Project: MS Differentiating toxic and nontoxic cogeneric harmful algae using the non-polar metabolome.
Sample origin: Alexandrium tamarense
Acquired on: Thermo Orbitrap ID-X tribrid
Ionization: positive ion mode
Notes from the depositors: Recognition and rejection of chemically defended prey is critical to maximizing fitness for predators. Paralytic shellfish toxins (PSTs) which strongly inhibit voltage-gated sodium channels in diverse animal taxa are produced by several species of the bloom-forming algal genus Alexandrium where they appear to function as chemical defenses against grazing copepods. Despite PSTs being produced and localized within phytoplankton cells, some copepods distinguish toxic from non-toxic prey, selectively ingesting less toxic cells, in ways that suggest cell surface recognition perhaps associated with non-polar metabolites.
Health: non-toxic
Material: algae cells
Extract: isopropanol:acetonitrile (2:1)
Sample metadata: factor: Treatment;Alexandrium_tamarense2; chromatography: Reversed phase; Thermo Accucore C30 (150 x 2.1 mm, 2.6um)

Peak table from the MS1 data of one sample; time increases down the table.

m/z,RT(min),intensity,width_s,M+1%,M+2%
458.420,9.81,8.8e5,166,31,-
1189.098,9.91,9.3e5,3,80,40
894.885,9.92,7.7e5,3,58,18
990.942,9.95,1.5e6,4,67,26
922.916,10.08,1.3e6,4,68,22
1301.166,10.17,1.4e6,4,104,54
492.405,10.44,4.6e6,144,33,-
1269.234,10.88,9.4e5,5,113,55
413.266,11.59,3.4e6,106,27,-
301.141,11.68,1.4e6,104,20,-
922.786,11.73,5.4e6,2,68,19
800.604,11.73,4.4e6,2,69,15
822.755,11.73,3.8e6,2,53,13
868.739,11.73,3.3e6,2,73,15
848.770,11.73,3.2e6,2,61,-
814.619,11.73,3.1e6,2,59,12
894.755,11.73,3.1e6,2,75,-
918.755,11.73,3.0e6,2,68,10
876.802,11.73,3.0e6,2,84,8
896.770,11.73,2.9e6,2,59,13
968.770,11.73,2.9e6,2,75,17
850.786,11.73,2.8e6,2,64,14
846.755,11.73,2.1e6,2,42,-
872.770,11.73,1.9e6,2,50,-
890.723,11.73,1.6e6,2,41,-
794.724,11.73,1.6e6,2,35,25
874.786,11.73,1.4e6,2,54,-
844.739,11.73,1.3e6,2,45,-
912.729,11.73,1.3e6,2,62,65
818.724,11.73,1.3e6,2,78,14
948.801,11.73,1.2e6,2,52,30
840.708,11.73,1.2e6,2,60,11
940.739,11.73,1.2e6,2,62,-
916.739,11.73,1.1e6,2,79,-
888.708,11.73,1.1e6,2,60,-
772.573,11.73,9.8e5,2,70,-
995.789,11.73,9.7e5,2,-,-
994.786,11.73,9.6e5,2,-,-
942.755,11.73,9.0e5,2,88,-
886.692,11.73,9.0e5,2,62,-
700.627,11.73,8.7e5,2,31,-
866.723,11.73,8.3e5,2,40,-
932.676,11.73,8.0e5,2,68,-
927.742,11.73,7.8e5,2,82,-
658.541,11.73,7.6e5,2,59,-
992.864,11.73,7.4e5,3,53,-
226.951,11.76,2.1e6,7,4,-
430.914,11.76,1.7e6,8,-,-
498.901,11.76,1.3e6,7,11,-
566.889,11.76,1.2e6,7,11,5
702.864,11.76,1.1e6,7,14,-
634.876,11.76,9.7e5,7,16,-
838.838,11.76,9.4e5,7,-,-
770.851,11.76,9.2e5,7,14,-
362.926,11.76,9.0e5,7,7,-
